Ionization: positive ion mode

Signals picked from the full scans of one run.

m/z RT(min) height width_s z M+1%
216.982 1.05 5.8e0 4 - -
411.903 1.06 6.1e0 4 - -
157.024 1.07 2.2e1 4 - -
102.094 1.07 1.3e1 7 - -
322.979 1.08 3.4e1 6 - -
497.020 1.08 1.0e1 4 - -
367.021 1.10 7.1e0 4 - -
111.050 1.10 5.5e0 6 - -
101.021 1.10 5.1e0 6 - -
104.072 1.11 6.1e0 3 - -
348.075 1.12 2.6e1 7 - -
334.973 1.12 2.1e1 8 - -
205.955 1.12 2.5e1 5 - -
264.023 1.12 1.7e1 5 - -
362.003 1.12 1.7e1 3 - -
138.061 1.12 7.1e0 6 - -
133.057 1.13 1.1e1 4 - -
102.097 1.13 1.0e1 5 - -
363.007 1.14 3.1e1 4 - -
129.018 1.15 9.1e0 6 - -
130.051 1.17 2.7e1 16 - -
128.953 1.17 1.9e1 4 - -
145.966 1.17 6.9e0 8 - -
434.998 1.17 6.1e0 3 - -
155.008 1.17 5.5e0 4 - -
126.971 1.18 5.1e0 2 - -
265.019 1.18 1.2e1 3 - -
233.983 1.18 8.3e0 4 - -
128.958 1.20 1.6e1 10 - -
291.996 1.21 5.1e0 4 - -
247.044 1.22 2.0e1 6 - -
739.148 1.22 5.1e0 6 - -
115.038 1.23 9.1e0 4 - -
117.941 1.23 7.1e0 5 - -
486.034 1.25 1.0e1 4 - -
129.012 1.25 6.1e0 6 - -
102.089 1.27 1.2e1 5 - -
169.992 1.28 1.3e1 4 - -
383.082 1.29 1.1e1 4 - -
161.052 1.29 8.1e0 4 - -
